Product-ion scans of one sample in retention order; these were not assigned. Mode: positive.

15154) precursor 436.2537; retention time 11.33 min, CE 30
	193.3350|795
	170.1187|869
	149.0235|868
	80.9654|964
	79.6699|999
	59.6380|835
	57.7320|756

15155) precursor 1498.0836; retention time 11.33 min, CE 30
	1492.2161|39
	746.5684|95
	624.5056|37
	359.7855|31
	184.0731|999
	184.0523|42

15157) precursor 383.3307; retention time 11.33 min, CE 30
	383.3297|999
	361.3314|224
	156.9919|298
	151.1720|240

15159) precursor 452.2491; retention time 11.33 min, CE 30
	178.1431|999
	140.8446|989
	135.2878|978
	83.2708|863

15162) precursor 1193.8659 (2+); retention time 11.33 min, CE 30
	917.7030|156
	855.5481|136
	838.3303|140
	807.5815|190
	498.6957|168
	294.2016|145
	242.0608|162
	184.0729|999

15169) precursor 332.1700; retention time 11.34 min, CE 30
	320.2768|961
	306.4279|999
	241.4859|886
	120.7049|908
	82.8066|897

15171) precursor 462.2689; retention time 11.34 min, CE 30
	323.4674|898
	202.9105|901
	184.4551|999
	104.5944|849
	100.2622|959
	98.3024|774
	93.6187|959
	69.2873|762
	50.3049|865
	50.3016|832

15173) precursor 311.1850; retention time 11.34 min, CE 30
	305.0384|999
	141.8205|827
	140.5943|874
	55.8016|824

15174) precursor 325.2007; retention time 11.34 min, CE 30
	219.2276|945
	128.0743|950
	123.0797|946
	77.0385|872
	57.9592|999

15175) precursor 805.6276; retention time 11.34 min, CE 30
	747.4903|371
	623.6241|50
	623.5004|851
	601.5179|312
	465.2355|50
	185.0759|28
	184.0731|290
	146.9816|999
	95.0853|41
	86.0961|266

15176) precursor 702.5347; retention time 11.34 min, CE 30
	654.9308|605
	138.0589|572
	133.0860|999
	89.0598|908

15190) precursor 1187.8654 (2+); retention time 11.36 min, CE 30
	807.5754|93
	806.5615|277
	785.5854|57
	784.5833|135
	748.5011|77
	747.4940|116
	624.5029|63
	623.5024|194
	502.3294|135
	184.0732|999

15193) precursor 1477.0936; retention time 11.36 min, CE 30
	1315.6101|66
	185.0757|108
	184.0733|999

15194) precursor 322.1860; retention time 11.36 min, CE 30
	134.6917|999
	69.6461|992
	50.1145|856

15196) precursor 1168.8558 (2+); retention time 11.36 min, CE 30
	2123.0789|69
	895.7366|82
	807.5657|90
	806.5722|187
	747.4897|107
	623.5020|155
	502.3338|84
	209.5194|76
	192.9146|70
	184.0732|999

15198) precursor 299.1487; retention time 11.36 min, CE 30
	179.0454|895
	162.4167|999
	81.0285|918
	72.7913|886
	55.5085|962

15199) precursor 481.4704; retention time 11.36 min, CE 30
	234.2270|927
	169.6037|937
	80.4623|974
	75.3843|999

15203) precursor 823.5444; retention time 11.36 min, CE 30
	185.0766|116
	184.0731|999
	124.9995|23
	86.0962|47

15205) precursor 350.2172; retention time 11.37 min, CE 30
	245.1138|963
	229.1623|999
	140.9635|886
	140.0870|836
	111.0148|865
	74.8980|782

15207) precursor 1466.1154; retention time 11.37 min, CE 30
	1253.6406|101
	728.9822|88
	698.2104|86
	306.6833|90
	184.0730|999

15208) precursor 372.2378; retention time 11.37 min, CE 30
	234.9228|992
	130.3699|927
	123.9468|980
	61.9355|967
	58.6094|999

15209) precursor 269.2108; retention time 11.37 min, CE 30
	113.6205|906
	113.3517|869
	75.9645|781
	70.0748|831
	63.3411|999

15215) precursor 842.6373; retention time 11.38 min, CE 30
	784.5900|67
	184.0731|999

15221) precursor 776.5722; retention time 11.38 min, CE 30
	669.4515|83
	623.4971|155
	603.5319|67
	598.2533|73
	585.4872|116
	577.5199|79
	504.3455|109
	502.3305|70
	184.0731|999
	146.9818|217

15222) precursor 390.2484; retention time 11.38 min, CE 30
	264.7791|157
	167.0341|157
	153.0792|146
	149.0228|999
	101.0597|224

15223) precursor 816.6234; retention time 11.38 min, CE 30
	184.0742|999
	167.7286|197
	142.3915|223
	120.1247|185
	116.6929|199
	115.3681|186
	95.0854|172

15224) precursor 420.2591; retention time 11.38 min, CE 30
	319.9671|918
	312.8892|999
	154.8675|831
	133.9790|836
	104.0498|737

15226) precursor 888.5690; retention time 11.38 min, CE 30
	806.5632|540
	747.4922|675
	623.5024|999
	193.8844|221
	184.0738|383
	182.7808|187
	146.9818|647

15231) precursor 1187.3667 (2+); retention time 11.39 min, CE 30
	807.5692|144
	806.5601|153
	784.5848|99
	748.4985|163
	747.4929|134
	624.5165|111
	623.5003|126
	502.3274|157
	185.0759|94
	184.0733|999

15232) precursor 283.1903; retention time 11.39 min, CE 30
	273.9351|845
	248.9530|999
	240.2241|846
	236.8639|855
	184.0977|912
	172.9658|865
	157.8387|938
	153.1871|901
	96.0209|907
	59.0237|869

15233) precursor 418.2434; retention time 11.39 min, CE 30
	329.9456|966
	326.8190|946
	313.7281|870
	193.2362|912
	192.8342|999
	162.9511|909
	95.9042|865
	72.9280|925

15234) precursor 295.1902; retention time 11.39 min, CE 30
	146.1299|916
	111.3032|935
	108.8143|846
	95.0498|925
	84.3652|999
	57.9820|923
	54.1824|911

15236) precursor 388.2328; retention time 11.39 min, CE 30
	373.0182|928
	267.9201|888
	236.2238|874
	213.9257|999

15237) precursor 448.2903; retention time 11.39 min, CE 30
	322.7578|594
	225.2508|558
	217.4415|615
	205.4137|520
	201.3399|608
	166.3987|565
	117.2059|664
	101.7395|574
	88.1119|999
	52.6491|608

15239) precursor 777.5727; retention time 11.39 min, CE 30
	637.5197|253
	388.8249|100
	353.3044|193
	299.2726|71
	184.0728|999
	146.9824|211
	106.1189|68
	94.1237|98

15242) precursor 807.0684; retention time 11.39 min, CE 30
	748.4950|129
	747.4924|274
	624.5031|299
	623.5002|685
	602.5219|101
	601.5182|217
	465.2367|45
	184.0729|63
	146.9815|999
	86.0962|221

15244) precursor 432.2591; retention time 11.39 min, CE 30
	211.1385|588
	90.8597|697
	88.1120|999
	63.0391|739

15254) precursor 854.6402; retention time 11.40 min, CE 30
	844.4780|59
	831.1979|70
	356.0396|59
	184.0729|999

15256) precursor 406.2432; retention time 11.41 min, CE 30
	390.1753|830
	282.9655|858
	217.3049|962
	129.6136|808
	71.2600|999

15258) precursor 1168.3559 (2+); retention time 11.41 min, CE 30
	806.5673|157
	784.5932|85
	768.5381|88
	747.4997|100
	623.5043|147
	577.7131|86
	504.3506|105
	502.3307|84
	205.5429|82
	184.0729|999

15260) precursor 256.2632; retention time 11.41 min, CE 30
	256.2628|999
	215.7388|237
	121.1572|193
	89.4460|205
	77.3599|209
	66.2647|183
	65.6608|187
	53.4726|195

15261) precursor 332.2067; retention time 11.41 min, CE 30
	184.8565|999
	91.0558|972
	89.1512|909
	60.9466|914

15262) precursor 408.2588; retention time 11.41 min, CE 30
	287.8725|840
	276.6778|767
	161.1374|770
	154.3767|739
	115.0547|841
	57.5622|873
	54.3041|999

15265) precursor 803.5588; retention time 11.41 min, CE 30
	504.3472|218
	502.3278|163
	312.2785|93
	184.0732|999
	86.0960|116

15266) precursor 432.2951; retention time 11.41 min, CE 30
	400.8087|513
	222.0717|525
	120.4606|525
	88.1121|999
	70.3505|555

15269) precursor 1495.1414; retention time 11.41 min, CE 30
	806.5737|65
	748.5786|61
	746.5632|40
	692.7080|34
	623.4993|59
	334.9304|31
	185.0768|217
	184.0732|999

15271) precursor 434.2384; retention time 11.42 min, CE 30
	380.6566|568
	88.1121|999
	82.9898|530
	82.3187|534
	50.1640|554

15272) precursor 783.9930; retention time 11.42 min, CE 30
	184.0732|999
	86.0962|26

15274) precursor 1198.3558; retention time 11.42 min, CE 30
	1115.3397|196
	807.5776|344
	806.5709|689
	747.4973|421
	623.4999|999
	601.5241|199
	259.8533|181
	146.9815|907
	132.0960|202
	126.9214|218

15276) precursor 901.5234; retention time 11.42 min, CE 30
	784.5768|80
	504.3467|81
	503.3356|64
	502.3328|115
	416.0697|58
	301.0113|131
	300.0141|103
	184.0730|999
	172.1448|67
	155.1158|60

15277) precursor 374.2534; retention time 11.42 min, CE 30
	291.3935|999
	255.2259|918
	182.4854|820
	110.6317|866

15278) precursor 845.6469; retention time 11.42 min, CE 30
	750.6313|283
	662.5204|790
	602.2963|229
	190.2397|208
	184.0735|999
	146.9821|682

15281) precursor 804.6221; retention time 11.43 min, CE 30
	746.5731|82
	502.3244|38
	322.9029|23
	260.3161|21
	184.0731|999
	175.1647|24
	155.0832|23
	86.0963|35

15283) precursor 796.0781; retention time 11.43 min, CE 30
	184.0733|999
	86.0962|30

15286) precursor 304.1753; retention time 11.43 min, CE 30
	126.4901|878
	97.0651|999
	88.5961|825
	74.0702|831

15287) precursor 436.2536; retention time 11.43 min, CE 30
	218.1329|352
	192.2143|304
	149.0232|999
	125.0579|364

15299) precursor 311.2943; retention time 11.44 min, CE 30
	178.8561|746
	101.4946|792
	74.8794|786
	58.9593|999

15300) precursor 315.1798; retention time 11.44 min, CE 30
	183.6598|848
	180.1187|846
	140.8282|913
	128.4212|999
	97.8000|862
	71.2838|863
	66.8024|888
	54.2698|796

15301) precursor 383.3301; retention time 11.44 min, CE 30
	383.3302|999
	247.2410|227
	199.7470|222
	157.6979|229
	141.3430|194
	121.7641|189
	89.4155|199
	79.4850|212
	57.0640|190

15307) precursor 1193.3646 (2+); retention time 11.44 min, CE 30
	2077.6870|308
	298.7498|276
	279.2833|268
	184.0739|999

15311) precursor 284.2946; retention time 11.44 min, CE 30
	284.2957|999
	172.1534|468
	62.9160|554
	57.9819|453

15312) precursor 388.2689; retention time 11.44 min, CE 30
	112.0953|313
	111.0965|322
	109.0031|318
	88.1119|999
	80.9521|363

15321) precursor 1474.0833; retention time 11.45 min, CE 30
	1226.1627|20
	996.8337|22
	784.5862|97
	266.1300|23
	184.0732|999
	184.0521|41

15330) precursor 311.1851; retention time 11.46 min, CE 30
	178.3580|878
	149.6813|810
	144.9614|821
	81.9526|819
	79.3834|754
	69.5963|999
	64.8133|822
	56.4073|803
	56.1301|846

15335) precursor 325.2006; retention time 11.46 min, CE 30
	264.0562|806
	245.7283|858
	243.9875|843
	216.8524|803
	214.0470|764
	123.0798|878
	121.1006|946
	114.8999|800
	65.0125|804
	64.9575|999

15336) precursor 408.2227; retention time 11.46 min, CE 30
	302.7437|821
	215.0879|802
	193.7112|772
	53.4566|999

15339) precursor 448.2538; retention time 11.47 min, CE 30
	131.1940|372
	92.9345|373
	88.2266|361
	88.1119|999
	65.9004|382

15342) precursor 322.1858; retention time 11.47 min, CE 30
	286.7525|934
	219.1251|999
	85.5239|790
	83.9050|884

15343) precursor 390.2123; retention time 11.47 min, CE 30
	167.0332|187
	161.8899|175
	149.0231|999
	142.9159|136

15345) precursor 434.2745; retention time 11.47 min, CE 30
	414.1197|966
	292.5387|999
	153.7748|999

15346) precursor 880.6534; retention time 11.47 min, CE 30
	374.8848|126
	236.7385|129
	184.0732|999
	98.1200|127

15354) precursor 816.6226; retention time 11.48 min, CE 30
	758.5734|106
	359.0428|20
	184.0730|999
	118.8697|22

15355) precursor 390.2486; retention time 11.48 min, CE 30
	359.3140|102
	338.7948|111
	149.0230|999
	132.9147|103
	71.0856|140

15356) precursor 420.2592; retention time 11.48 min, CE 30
	386.4254|806
	177.1214|949
	123.0912|783
	74.0964|999

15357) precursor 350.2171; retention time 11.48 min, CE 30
	149.9564|978
	67.9220|999
	64.7527|860
	57.7594|848

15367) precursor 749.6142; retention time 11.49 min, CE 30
	187.0813|21
	186.0775|193
	185.0763|303
	184.0731|999
	184.0521|42
	86.0964|21

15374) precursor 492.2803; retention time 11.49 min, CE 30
	439.8814|938
	270.1187|839
	211.2228|954
	59.0603|999

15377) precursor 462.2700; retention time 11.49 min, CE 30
	302.0016|678
	269.6020|632
	176.4812|682
	150.9534|632
	101.2145|632
	94.5678|626
	88.1118|999
	56.4100|671
	50.2859|691

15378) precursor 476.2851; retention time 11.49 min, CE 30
	313.1151|925
	108.9619|920
	105.8645|999
	104.0600|949

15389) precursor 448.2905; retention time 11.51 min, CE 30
	341.1830|376
	275.8906|395
	233.9871|371
	220.7487|440
	171.0508|393
	88.1122|999
	74.0864|379

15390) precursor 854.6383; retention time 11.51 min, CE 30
	835.7398|52
	804.3220|54
	765.6016|50
	634.9536|50
	485.2467|51
	483.3492|53
	329.2454|59
	258.1505|50
	184.0731|999
	145.9297|53

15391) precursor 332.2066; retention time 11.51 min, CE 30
	269.8736|597
	169.0869|999
	54.3348|543
	52.4823|538

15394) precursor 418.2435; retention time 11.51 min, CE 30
	402.0983|997
	252.1404|881
	182.8560|999
	150.8690|965
	145.1848|994

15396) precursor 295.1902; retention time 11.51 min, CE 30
	213.9260|999
	108.5495|855
	64.1769|860
	62.1788|936
	51.0909|896

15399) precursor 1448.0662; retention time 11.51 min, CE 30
	1176.0714|46
	758.5667|123
	302.8525|35
	209.0009|36
	184.0731|999

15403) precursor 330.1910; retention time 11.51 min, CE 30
	112.4712|789
	88.1115|858
	87.0437|956
	71.3991|999

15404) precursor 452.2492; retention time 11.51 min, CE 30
	265.7594|717
	243.9401|839
	133.0859|999
	65.9931|777

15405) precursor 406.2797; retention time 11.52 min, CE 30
	379.4406|856
	292.2894|928
	241.8163|999
	228.8639|850
	184.1429|958
	170.1520|928
	163.1122|903
	141.0913|853
	88.1121|862
	69.9719|844

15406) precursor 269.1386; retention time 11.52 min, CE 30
	237.7351|913
	171.9478|818
	147.0770|999
	123.0797|981
	116.9052|821

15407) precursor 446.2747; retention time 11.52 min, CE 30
	345.1982|676
	231.3846|670
	185.5256|675
	88.1120|999
	70.8719|660
	70.2532|623
	57.7032|586

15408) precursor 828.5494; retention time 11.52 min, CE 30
	274.1482|288
	201.1101|291
	184.0735|999
	142.4761|287

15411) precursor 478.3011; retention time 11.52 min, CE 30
	291.8887|370
	102.1735|297
	88.1122|999
	81.4277|331
	52.5694|287

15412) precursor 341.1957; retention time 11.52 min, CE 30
	124.8614|999
	94.8233|872
	87.4050|924
	80.8583|877

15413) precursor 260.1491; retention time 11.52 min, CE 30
	248.6500|912
	246.1585|925
	130.4999|932
	96.8161|853
	57.9994|999

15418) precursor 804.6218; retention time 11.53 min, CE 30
	746.5751|80
	472.4112|37
	396.3250|37
	184.0730|999
	157.8814|36
	94.1136|38
	86.1109|32

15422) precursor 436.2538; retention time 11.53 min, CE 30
	273.2271|460
	149.0237|999
	84.6881|452
	61.6343|463

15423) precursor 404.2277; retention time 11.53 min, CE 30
	210.3173|899
	185.7528|905
	175.2813|870
	166.1097|854
	88.1119|966
	67.3276|810
	53.9280|767
	50.7742|999

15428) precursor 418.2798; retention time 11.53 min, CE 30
	139.5095|959
	112.5599|904
	90.5361|999
	89.0283|920
	72.1619|829
	59.8563|786

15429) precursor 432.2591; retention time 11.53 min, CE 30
	416.1740|675
	317.3216|822
	128.9606|762
	88.1121|999
	73.0798|789

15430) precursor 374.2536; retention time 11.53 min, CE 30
	346.4568|927
	206.1322|999
	140.7521|784
	77.0116|888
	66.8175|833

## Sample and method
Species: Caenorhabditis elegans
Acquired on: Thermo Orbitrap ID-X Tribrid
Material: whole worms (day 1 adults)
Method: positive mode lipidomics, C18
Medium: NGM plates with OP50, 51 mM NaCl
Genotype: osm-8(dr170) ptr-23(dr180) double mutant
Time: day 1 adult
Sample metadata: sample source: C.Elegans tissue
Data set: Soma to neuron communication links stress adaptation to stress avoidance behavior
